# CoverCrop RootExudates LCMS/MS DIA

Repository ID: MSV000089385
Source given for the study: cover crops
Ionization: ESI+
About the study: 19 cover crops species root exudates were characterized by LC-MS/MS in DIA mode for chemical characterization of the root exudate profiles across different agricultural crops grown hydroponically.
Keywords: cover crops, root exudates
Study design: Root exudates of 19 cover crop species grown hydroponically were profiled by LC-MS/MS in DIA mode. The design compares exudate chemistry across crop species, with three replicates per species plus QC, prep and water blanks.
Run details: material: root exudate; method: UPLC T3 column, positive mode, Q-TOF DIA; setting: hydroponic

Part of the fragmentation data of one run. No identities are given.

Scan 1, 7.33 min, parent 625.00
BIG PEAKS [> 30 %] at m/z 569.2053 505.3352 431.2616 262.1782.
MID-SIZE PEAKS [5–30 %] at m/z 597.2871 570.2089 543.1464 506.3386 357.1711 265.1088.

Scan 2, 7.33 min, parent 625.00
BIG PEAKS [> 30 %] at m/z 569.2050 505.3350 431.2613.
MID-SIZE PEAKS [5–30 %] at m/z 597.2878 570.2086 560.2484 543.1458 506.3377 265.1080 207.0663.

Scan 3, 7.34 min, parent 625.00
BIG PEAKS [> 30 %] at m/z 597.2883 569.2039 505.3347 431.2615.
MID-SIZE PEAKS [5–30 %] at m/z 570.2072 560.2468 543.1459 506.3381 265.1080 207.0661.

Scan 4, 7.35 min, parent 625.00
BIG PEAKS [> 30 %] at m/z 569.2035 505.3351 431.2614.
MID-SIZE PEAKS [5–30 %] at m/z 597.2882 570.2070 543.1458 511.1588 506.3380 265.1084 207.0659.

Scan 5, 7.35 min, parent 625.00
BIG PEAKS [> 30 %] at m/z 569.2024 511.1584 505.3346.
MID-SIZE PEAKS [5–30 %] at m/z 597.2881 570.2063 543.1456 506.3383 431.2606 265.1078 207.0659.

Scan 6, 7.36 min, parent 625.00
BIG PEAKS [> 30 %] at m/z 569.2019 511.1575 505.3351.
MID-SIZE PEAKS [5–30 %] at m/z 597.2885 543.1462 512.1615 506.3386 265.1080 207.0659 149.0241.

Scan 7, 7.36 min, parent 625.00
BIG PEAKS [> 30 %] at m/z 569.2005 511.1576 505.3349.
MID-SIZE PEAKS [5–30 %] at m/z 597.2888 512.1614 506.3381 355.0819 265.1074 207.0655 149.0240.

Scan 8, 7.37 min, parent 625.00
BIG PEAKS [> 30 %] at m/z 511.1581 505.3352.
MID-SIZE PEAKS [5–30 %] at m/z 569.2006 512.1617 506.3383 471.1659 355.0815 265.1075 207.0658 149.0239.

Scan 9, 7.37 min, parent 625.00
BIG PEAKS [> 30 %] at m/z 511.1581 505.3350.
MID-SIZE PEAKS [5–30 %] at m/z 569.2002 512.1615 506.3385 471.1663 355.0816 265.1080 207.0658 149.0237.

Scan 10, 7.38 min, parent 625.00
BIG PEAKS [> 30 %] at m/z 511.1581 505.3352.
MID-SIZE PEAKS [5–30 %] at m/z 569.2002 543.1458 512.1620 506.3383 355.0820 265.1077 207.0655 149.0237.

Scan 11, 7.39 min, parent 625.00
BIG PEAKS [> 30 %] at m/z 569.2001 511.1578 505.3348.
MID-SIZE PEAKS [5–30 %] at m/z 543.1456 512.1620 506.3387 322.3471 265.1080 207.0659 149.0238.

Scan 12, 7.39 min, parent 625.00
BIG PEAKS [> 30 %] at m/z 595.3572 569.2004 511.1584 505.3352.
MID-SIZE PEAKS [5–30 %] at m/z 543.1462 506.3386 322.3473 265.1084 207.0659 149.0237.

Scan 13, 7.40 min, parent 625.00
BIG PEAKS [> 30 %] at m/z 595.3563 569.2001 511.1579 505.3353.
MID-SIZE PEAKS [5–30 %] at m/z 512.1618 506.3391 265.1083 222.1284 207.0657 149.0235.

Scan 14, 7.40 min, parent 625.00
BIG PEAKS [> 30 %] at m/z 595.3565 511.1579 505.3349.
MID-SIZE PEAKS [5–30 %] at m/z 583.2382 569.1998 512.1611 265.1082 222.1282 207.0660 149.0236.

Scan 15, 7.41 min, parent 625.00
BIG PEAKS [> 30 %] at m/z 511.1582 505.3349.
MID-SIZE PEAKS [5–30 %] at m/z 595.3565 583.2381 569.2000 512.1618 265.1081 222.1287 207.0660 149.0237.

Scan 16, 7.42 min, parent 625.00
BIG PEAKS [> 30 %] at m/z 511.1578.
MID-SIZE PEAKS [5–30 %] at m/z 595.3561 583.2382 569.2000 512.1613 505.3345 355.0817 265.1082 207.0659 149.0237.

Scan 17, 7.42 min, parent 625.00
BIG PEAKS [> 30 %] at m/z 511.1577.
MID-SIZE PEAKS [5–30 %] at m/z 595.3564 583.2386 512.1613 505.3345 471.1656 355.0816 265.1083 207.0654 149.0236.

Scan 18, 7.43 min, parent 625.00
BIG PEAKS [> 30 %] at m/z 511.1579.
MID-SIZE PEAKS [5–30 %] at m/z 595.3557 583.2386 512.1613 505.3350 471.1663 355.0815 265.1083 207.0657 149.0237.

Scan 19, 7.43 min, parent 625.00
BIG PEAKS [> 30 %] at m/z 511.1580.
MID-SIZE PEAKS [5–30 %] at m/z 595.3560 583.2382 512.1616 505.3344 429.1891 355.0815 265.1084 207.0656 149.0241.

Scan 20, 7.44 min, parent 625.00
BIG PEAKS [> 30 %] at m/z 511.1577 429.1885.
MID-SIZE PEAKS [5–30 %] at m/z 583.2378 543.1456 512.1612 505.3351 265.1085 229.0477 207.0661 149.0236.

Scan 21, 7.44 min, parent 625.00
BIG PEAKS [> 30 %] at m/z 583.2379 511.1574 429.1885.
MID-SIZE PEAKS [5–30 %] at m/z 543.1453 512.1609 505.3338 265.1083 229.0476 207.0657 149.0237.

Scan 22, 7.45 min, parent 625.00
BIG PEAKS [> 30 %] at m/z 511.1578 429.1889.
MID-SIZE PEAKS [5–30 %] at m/z 583.2383 543.1470 512.1606 505.3345 265.1079 229.0481 207.0659 149.0240.

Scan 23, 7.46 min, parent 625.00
BIG PEAKS [> 30 %] at m/z 511.1579.
MID-SIZE PEAKS [5–30 %] at m/z 583.2387 543.1461 512.1614 429.1886 331.1888 265.1082 252.1750 207.0657 149.0237.

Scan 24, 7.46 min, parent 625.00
BIG PEAKS [> 30 %] at m/z 511.1577 331.1879.
MID-SIZE PEAKS [5–30 %] at m/z 583.2391 543.1464 512.1613 429.1888 265.1081 252.1750 207.0656 149.0237.

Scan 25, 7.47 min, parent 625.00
BIG PEAKS [> 30 %] at m/z 511.1576 331.1880.
MID-SIZE PEAKS [5–30 %] at m/z 543.1462 512.1612 355.0810 279.0938 265.1074 252.1751 207.0653 149.0231.

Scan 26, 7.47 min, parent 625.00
BIG PEAKS [> 30 %] at m/z 543.1464 511.1578 331.1882 265.1077 207.0657.
MID-SIZE PEAKS [5–30 %] at m/z 512.1620 279.0950 252.1751 222.1270 149.0237.

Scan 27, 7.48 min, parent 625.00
BIG PEAKS [> 30 %] at m/z 543.1459 511.1575 331.1877 265.1075 207.0655.
MID-SIZE PEAKS [5–30 %] at m/z 547.2719 279.0944 252.1747 201.0471 149.0237.

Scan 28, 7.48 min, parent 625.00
BIG PEAKS [> 30 %] at m/z 547.2732 543.1455 511.1580 397.1840 331.1879 279.0944 265.1071 207.0658 201.0469 149.0241.

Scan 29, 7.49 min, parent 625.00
BIG PEAKS [> 30 %] at m/z 547.2739 543.1461 399.1987 397.1845 331.1878 279.0941 265.1076 207.0655 201.0474 84.9598.

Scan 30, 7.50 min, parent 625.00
BIG PEAKS [> 30 %] at m/z 543.1453 503.3177 399.1993 397.1835 331.1880 279.0939 265.1076 207.0654 201.0476 84.9603.
